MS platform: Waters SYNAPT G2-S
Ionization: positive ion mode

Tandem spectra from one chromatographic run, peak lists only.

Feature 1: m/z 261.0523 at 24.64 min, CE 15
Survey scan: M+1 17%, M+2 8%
peak_mz,relative abundance
78.984,41
81.067,36
85.958,26
88.952,24
122.956,64
123.950,37
138.947,100
140.946,74
143.049,26
148.969,48
149.079,44
156.956,31
177.960,28
187.080,71
190.983,22
192.979,22
200.997,47
202.092,26
203.000,23
204.020,45
209.063,25
228.073,22

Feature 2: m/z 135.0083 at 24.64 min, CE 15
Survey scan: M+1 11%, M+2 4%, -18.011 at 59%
peak_mz,relative abundance
78.983,100

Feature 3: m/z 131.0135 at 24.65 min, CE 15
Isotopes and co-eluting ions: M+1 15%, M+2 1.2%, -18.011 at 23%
peak_mz,relative abundance
78.539,100
78.985,23
101.004,34

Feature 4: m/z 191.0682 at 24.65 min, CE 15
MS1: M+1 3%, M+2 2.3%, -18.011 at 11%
peak_mz,relative abundance
77.006,69
93.002,26
93.069,47
103.020,21
117.002,31
117.034,100
119.015,47
121.058,64
129.035,23
131.010,23
133.027,26
149.023,43
151.122,46
172.040,31

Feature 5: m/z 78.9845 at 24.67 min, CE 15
peak_mz,relative abundance
56.885,43
59.206,26
59.318,35
61.923,20
62.586,38
64.056,21
64.330,58
64.373,66
66.040,17
67.117,46
68.274,29
68.412,27
70.624,32
70.991,31
72.597,47
73.752,38
73.844,39
73.928,39
74.001,13
74.027,15
75.020,100
76.583,30

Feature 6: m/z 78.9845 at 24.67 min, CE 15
peak_mz,relative abundance
66.357,100
66.390,4
66.406,11
73.155,4

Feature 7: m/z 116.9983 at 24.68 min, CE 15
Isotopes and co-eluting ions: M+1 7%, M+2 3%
peak_mz,relative abundance
51.972,38
53.045,31
56.038,100
60.005,36
64.012,48
66.092,35
72.020,34
76.087,94
77.042,34
78.987,56
79.022,44
82.909,31
83.001,32
86.996,66
88.016,45
88.923,32
101.017,49
102.120,39
104.007,36
105.864,40
114.115,75
115.029,39

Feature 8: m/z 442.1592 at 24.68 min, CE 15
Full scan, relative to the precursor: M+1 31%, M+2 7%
peak_mz,relative abundance
62.992,19
111.044,39
116.998,11
128.116,13
131.013,17
135.010,15
136.015,11
143.013,12
159.044,100
160.047,10
171.160,21
177.037,10
177.053,28
242.942,14
261.053,19
265.152,15
320.135,11
342.032,33
406.229,10
412.870,20
437.406,10
437.699,13

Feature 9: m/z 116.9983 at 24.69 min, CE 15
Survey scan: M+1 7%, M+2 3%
peak_mz,relative abundance
78.986,100
99.998,41

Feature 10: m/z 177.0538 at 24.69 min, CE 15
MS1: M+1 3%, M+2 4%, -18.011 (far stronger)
peak_mz,relative abundance
62.990,66
78.984,100
85.010,20
89.006,21
99.995,13
101.003,13
103.019,39
108.077,23
111.026,41
113.004,15
113.014,34
115.019,20
116.999,74
120.079,33
129.034,50
130.038,15
131.016,67
133.011,26
133.032,34
135.005,20
159.043,91
172.014,20

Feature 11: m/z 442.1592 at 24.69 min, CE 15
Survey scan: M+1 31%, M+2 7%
peak_mz,relative abundance
78.985,41
115.020,38
116.999,33
121.065,45
126.090,53
131.012,31
135.008,74
159.039,77
159.045,89
160.049,100
161.042,31
161.050,48
167.950,66
178.055,38
219.005,36
219.056,48
243.996,67
260.890,50
261.067,57
263.885,50
428.328,50
428.376,43

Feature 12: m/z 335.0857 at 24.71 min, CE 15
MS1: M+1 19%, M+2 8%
peak_mz,relative abundance
79.054,7
81.070,5
122.954,18
131.013,9
138.948,100
139.947,14
140.947,5
140.964,9
156.960,25
159.043,14
162.984,26
164.963,22
165.961,6
190.977,17
194.972,8
200.998,16
202.977,6
219.008,37
220.009,13
220.987,5
261.053,38
262.056,7

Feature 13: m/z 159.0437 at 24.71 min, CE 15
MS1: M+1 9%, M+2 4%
peak_mz,relative abundance
61.010,29
62.990,43
78.984,89
87.025,24
89.004,21
97.010,40
111.025,21
113.003,57
114.003,26
115.020,21
117.002,21
117.999,26
129.036,100
135.007,50
145.025,82
159.044,54

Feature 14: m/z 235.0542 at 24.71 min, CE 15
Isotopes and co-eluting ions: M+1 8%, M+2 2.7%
peak_mz,relative abundance
138.948,96
140.952,21
148.085,22
152.110,21
152.964,13
157.112,14
166.963,18
167.083,14
176.050,16
200.995,20
217.043,19
218.129,18
225.935,13
235.055,100

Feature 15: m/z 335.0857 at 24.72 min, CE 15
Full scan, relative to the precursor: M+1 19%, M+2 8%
peak_mz,relative abundance
81.071,8
122.954,15
123.954,9
138.949,100
139.949,7
140.947,11
146.951,8
156.959,17
159.042,16
162.985,23
164.963,20
165.965,10
172.967,10
176.964,7
190.978,16
194.974,16
202.978,7
219.008,38
220.008,9
220.988,11
261.052,34
263.049,10

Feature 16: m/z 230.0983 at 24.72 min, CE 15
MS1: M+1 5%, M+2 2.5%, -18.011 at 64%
peak_mz,relative abundance
51.963,46
60.912,46
62.992,48
64.091,48
67.003,58
67.885,42
75.935,60
78.985,44
83.014,44
116.999,56
119.015,44
135.005,61
141.111,100
152.072,53
158.176,53
159.047,78
167.829,55
172.038,48
193.067,46
196.862,89
212.781,45
214.948,85

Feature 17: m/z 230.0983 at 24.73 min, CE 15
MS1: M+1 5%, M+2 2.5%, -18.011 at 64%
peak_mz,relative abundance
87.026,69
103.019,100
110.953,27
113.005,37
113.085,52
116.995,24
135.007,33
136.994,25
141.031,67
141.036,24
148.109,75
158.081,25
159.043,78
160.043,22
160.086,24
175.091,46
181.026,27
187.167,27
197.078,25
217.042,63

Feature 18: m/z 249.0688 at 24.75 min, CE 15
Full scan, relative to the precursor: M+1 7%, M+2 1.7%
peak_mz,relative abundance
50.964,43
69.087,43
91.871,47
92.094,43
97.914,100
99.899,53
114.968,37
124.893,60
125.005,41
130.151,40
131.899,47
135.839,43
138.858,37
139.062,63
152.087,41
160.968,37
162.911,58
171.973,50
187.020,37
197.014,50
236.827,42
249.071,42

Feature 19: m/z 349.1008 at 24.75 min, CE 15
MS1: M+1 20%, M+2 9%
peak_mz,relative abundance
81.069,11
122.954,92
138.949,100
140.965,16
146.952,12
148.967,20
152.115,10
156.955,7
156.958,18
157.969,12
164.959,10
164.964,43
180.998,7
182.990,9
190.978,22
196.189,13
200.994,18
219.007,44
221.005,16
251.144,8
261.047,22
262.054,14

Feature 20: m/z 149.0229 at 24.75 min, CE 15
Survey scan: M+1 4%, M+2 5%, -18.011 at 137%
peak_mz,relative abundance
77.073,58
92.998,100
114.089,86
119.013,43
133.106,98

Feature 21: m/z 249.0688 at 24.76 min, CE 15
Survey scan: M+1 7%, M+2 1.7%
peak_mz,relative abundance
84.078,24
104.945,22
120.144,47
122.956,19
124.950,46
131.071,39
138.100,25
138.946,22
138.955,31
139.948,31
143.015,26
149.095,42
152.201,38
164.965,22
188.993,56
192.995,21
212.084,100
231.057,24
244.173,21

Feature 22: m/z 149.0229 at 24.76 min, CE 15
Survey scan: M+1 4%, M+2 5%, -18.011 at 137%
peak_mz,relative abundance
77.005,88
111.091,79
113.969,100

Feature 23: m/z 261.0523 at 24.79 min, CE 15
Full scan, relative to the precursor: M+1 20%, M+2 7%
peak_mz,relative abundance
65.020,52
72.096,62
74.102,54
78.983,54
96.961,54
109.995,55
122.082,51
122.955,100
124.039,94
135.975,71
141.897,94
147.177,59
154.061,64
162.984,54
163.157,52
181.995,51
195.100,55
230.099,51
243.971,64
245.186,61
247.163,52
259.160,52

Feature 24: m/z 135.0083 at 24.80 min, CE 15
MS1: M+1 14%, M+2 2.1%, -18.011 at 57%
peak_mz,relative abundance
83.060,33
95.058,55
104.998,100
105.002,24
107.016,30

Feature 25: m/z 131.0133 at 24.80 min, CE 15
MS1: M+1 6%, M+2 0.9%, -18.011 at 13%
peak_mz,relative abundance
74.877,100
86.209,12
114.087,10

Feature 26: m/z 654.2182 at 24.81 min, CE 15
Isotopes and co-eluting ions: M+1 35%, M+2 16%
peak_mz,relative abundance
78.984,7
113.003,6
159.044,100
159.050,15
177.053,23
194.924,82
195.187,91
261.052,6
285.138,6
311.282,9
336.084,19
339.018,8
373.851,8
384.678,10
391.040,8
520.683,6
523.254,6
577.531,22

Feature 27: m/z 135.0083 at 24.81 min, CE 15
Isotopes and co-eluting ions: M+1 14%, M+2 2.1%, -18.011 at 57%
peak_mz,relative abundance
67.486,83
106.996,100
107.011,78

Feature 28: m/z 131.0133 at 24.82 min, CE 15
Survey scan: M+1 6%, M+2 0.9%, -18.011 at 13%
peak_mz,relative abundance
71.312,94
78.983,100

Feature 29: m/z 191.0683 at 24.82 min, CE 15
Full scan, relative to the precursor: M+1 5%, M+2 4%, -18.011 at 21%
peak_mz,relative abundance
62.992,100
75.027,23
78.986,15
89.003,28
95.015,30
101.006,24
103.018,16
105.018,34
112.028,16
113.108,42
116.999,42
133.030,49
157.028,40
159.039,27
159.044,73
177.090,24

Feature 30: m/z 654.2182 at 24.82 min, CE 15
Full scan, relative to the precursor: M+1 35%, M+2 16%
peak_mz,relative abundance
78.987,9
114.129,6
115.017,9
124.109,6
125.096,11
159.044,100
160.046,35
177.053,64
178.058,17
182.827,8
285.144,10
312.905,46
430.318,11
457.243,7
495.420,12
508.499,6

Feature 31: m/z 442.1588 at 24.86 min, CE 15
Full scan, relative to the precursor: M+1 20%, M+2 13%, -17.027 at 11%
peak_mz,relative abundance
68.980,23
121.836,81
135.008,29
159.042,100
159.047,49
166.804,28
177.053,23
177.161,39
184.157,36
194.854,25
207.950,48
208.219,26
224.786,24
254.951,33
259.983,36
352.768,23
362.045,27
367.693,29
382.766,30
404.287,40
423.023,25
431.052,51

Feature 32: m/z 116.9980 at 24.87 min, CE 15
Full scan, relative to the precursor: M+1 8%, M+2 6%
peak_mz,relative abundance
77.486,100

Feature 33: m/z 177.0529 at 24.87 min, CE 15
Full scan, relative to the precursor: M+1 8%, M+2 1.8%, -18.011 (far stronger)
peak_mz,relative abundance
62.991,18
78.984,86
87.024,24
96.042,17
104.015,16
105.000,17
106.001,10
113.006,14
115.016,18
116.999,52
118.018,15
127.081,10
129.031,29
131.016,15
134.065,7
135.007,33
137.011,8
141.035,27
159.045,100
160.041,19

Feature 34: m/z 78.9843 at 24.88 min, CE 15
peak_mz,relative abundance
52.958,100

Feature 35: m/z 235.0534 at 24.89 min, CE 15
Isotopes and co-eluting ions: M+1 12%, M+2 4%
peak_mz,relative abundance
78.986,74
104.943,15
112.944,24
119.122,24
138.100,42
138.946,30
138.953,16
139.084,16
140.966,27
147.954,41
148.971,19
151.142,15
152.115,67
156.956,22
164.968,99
176.935,77
192.976,16
194.006,19
202.077,18
209.016,32
218.183,19
235.052,100

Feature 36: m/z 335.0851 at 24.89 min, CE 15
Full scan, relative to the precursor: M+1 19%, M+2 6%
peak_mz,relative abundance
78.984,20
116.998,10
122.954,51
138.949,100
139.947,10
140.945,9
140.965,20
146.952,8
156.959,37
159.044,15
162.983,27
164.963,27
176.964,10
188.997,10
190.975,8
190.979,18
194.972,14
200.998,19
219.007,45
220.987,9
261.052,68
262.058,13

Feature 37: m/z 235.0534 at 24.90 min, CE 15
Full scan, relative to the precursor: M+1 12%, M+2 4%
peak_mz,relative abundance
78.984,23
81.069,42
113.107,33
120.939,31
130.036,18
138.950,100
139.951,24
140.945,22
148.968,22
150.043,23
156.962,83
162.126,37
164.963,41
172.963,20
174.180,21
178.156,26
190.981,56
192.132,28
194.969,23
199.040,56
202.083,20
216.089,23

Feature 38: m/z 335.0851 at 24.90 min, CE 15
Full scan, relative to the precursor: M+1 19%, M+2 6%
peak_mz,relative abundance
81.070,9
122.955,39
138.949,100
139.947,11
140.965,17
156.959,21
159.044,29
162.984,32
163.982,8
164.962,25
172.967,11
174.982,8
180.994,8
189.000,9
190.975,10
190.980,12
194.969,17
201.000,19
202.977,18
219.007,53
261.050,52
262.055,12

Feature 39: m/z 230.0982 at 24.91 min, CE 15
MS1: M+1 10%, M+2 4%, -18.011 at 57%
peak_mz,relative abundance
54.063,46
65.890,44
66.888,100
71.928,38
75.906,45
77.964,63
78.984,41
90.051,46
99.138,50
111.965,39
115.064,38
139.866,42
142.111,57
147.135,36
153.106,39
155.078,40
172.008,41
199.975,43
203.841,53
210.783,85
224.876,37
230.096,36

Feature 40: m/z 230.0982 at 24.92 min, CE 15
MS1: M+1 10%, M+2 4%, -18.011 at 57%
peak_mz,relative abundance
62.991,15
77.007,34
87.096,19
106.065,35
111.025,19
113.005,27
124.972,50
125.999,13
127.082,27
129.035,15
133.018,33
141.032,29
141.966,28
151.030,20
159.044,100
161.079,45
167.118,27
174.994,12
217.104,13

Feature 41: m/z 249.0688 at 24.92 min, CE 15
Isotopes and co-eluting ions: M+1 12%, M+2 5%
peak_mz,relative abundance
55.969,73
56.009,40
69.907,48
87.964,57
124.132,57
127.057,60
127.897,37
138.919,98
139.176,43
144.112,41
167.129,100
177.890,82
180.035,42
180.106,40
181.818,45
185.168,60
198.087,52
213.965,41
216.026,38
228.947,57
241.934,42
242.207,40

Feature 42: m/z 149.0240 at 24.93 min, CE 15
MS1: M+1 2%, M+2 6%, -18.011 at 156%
peak_mz,relative abundance
56.600,100
80.531,13
98.687,4
119.015,10
119.218,11
132.097,6
142.508,6

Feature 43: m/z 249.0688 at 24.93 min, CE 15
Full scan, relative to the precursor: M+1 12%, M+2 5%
peak_mz,relative abundance
58.921,65
82.068,39
107.023,25
130.940,100
134.061,63
134.093,28
146.095,29
151.100,77
164.965,37
180.065,38
186.963,23
193.026,32
215.198,37
235.105,35
235.172,26

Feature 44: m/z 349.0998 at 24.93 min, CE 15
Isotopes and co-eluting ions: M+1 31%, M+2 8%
peak_mz,relative abundance
78.985,14
79.054,31
104.944,24
117.955,14
118.084,14
122.954,80
138.949,92
140.963,22
148.966,27
162.986,60
164.958,34
174.968,26
176.962,24
189.002,31
190.972,24
190.980,17
200.988,20
200.998,79
219.006,100
220.008,19
261.051,96
329.844,24

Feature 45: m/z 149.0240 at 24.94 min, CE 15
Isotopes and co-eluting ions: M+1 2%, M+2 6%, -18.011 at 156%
peak_mz,relative abundance
80.006,95
110.067,51
119.014,100
121.129,61
132.098,76

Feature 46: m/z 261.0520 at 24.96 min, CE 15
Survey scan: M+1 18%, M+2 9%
peak_mz,relative abundance
63.983,84
78.986,62
82.998,100
104.943,100
114.082,56
116.924,53
122.952,59
135.987,69
146.955,76
159.192,61
162.982,70
164.852,52
165.042,67
183.911,72
187.996,96
195.848,49
219.010,50
224.167,49
232.177,59
234.980,54
240.027,56
250.075,68

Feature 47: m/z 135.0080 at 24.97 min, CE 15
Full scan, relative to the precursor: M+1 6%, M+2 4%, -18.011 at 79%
peak_mz,relative abundance
61.519,66
78.987,56
121.036,44
135.007,100

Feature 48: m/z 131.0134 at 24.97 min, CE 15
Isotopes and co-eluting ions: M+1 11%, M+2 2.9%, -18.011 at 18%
peak_mz,relative abundance
53.556,8
63.598,17
82.876,100
96.837,38

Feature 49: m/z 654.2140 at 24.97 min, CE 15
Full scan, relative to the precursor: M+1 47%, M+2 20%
peak_mz,relative abundance
88.931,19
104.973,13
127.084,16
159.043,100
160.048,15
177.056,12
178.056,50
335.087,14
335.185,21
383.265,20
442.242,35
519.343,26
558.182,15
620.568,15
623.665,44
648.930,12
651.675,13

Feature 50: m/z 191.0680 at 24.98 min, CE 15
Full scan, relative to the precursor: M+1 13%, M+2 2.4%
peak_mz,relative abundance
62.989,40
86.989,22
105.013,59
109.014,31
115.018,21
116.999,81
119.013,75
127.018,22
131.015,71
133.027,100
142.901,25
159.042,23
159.047,25
159.875,41

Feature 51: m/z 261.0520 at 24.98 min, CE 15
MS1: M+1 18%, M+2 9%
peak_mz,relative abundance
78.986,16
107.959,13
107.963,14
112.096,14
122.956,27
134.175,14
136.966,12
138.950,100
142.961,16
143.037,10
146.952,17
146.986,16
147.076,12
160.147,27
161.003,10
171.038,13
174.985,28
176.997,13
200.994,13
203.077,25
217.025,12
231.031,10

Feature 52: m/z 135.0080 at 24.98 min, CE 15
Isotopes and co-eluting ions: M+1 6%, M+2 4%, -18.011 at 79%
peak_mz,relative abundance
62.990,67
78.983,100
104.998,41

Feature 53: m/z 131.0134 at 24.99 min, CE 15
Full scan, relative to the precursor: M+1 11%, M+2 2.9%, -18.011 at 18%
peak_mz,relative abundance
78.985,17
104.999,52
113.003,100

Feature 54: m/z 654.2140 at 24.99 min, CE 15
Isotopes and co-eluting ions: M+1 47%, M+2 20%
peak_mz,relative abundance
105.047,14
135.007,22
135.012,14
159.045,100
175.120,23
176.984,14
176.997,16
177.054,50
261.049,21
271.127,17
304.727,26
312.283,14
328.320,14
402.216,23
426.947,14
618.492,21
629.405,15

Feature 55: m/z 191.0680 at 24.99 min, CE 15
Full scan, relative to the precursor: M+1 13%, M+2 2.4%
peak_mz,relative abundance
58.995,31
62.991,56
84.079,32
85.010,40
86.989,33
93.002,65
99.027,73
101.005,79
103.017,31
109.074,32
112.966,94
113.107,27
116.996,27
124.084,100
127.017,39
131.014,56
133.028,89
142.030,44
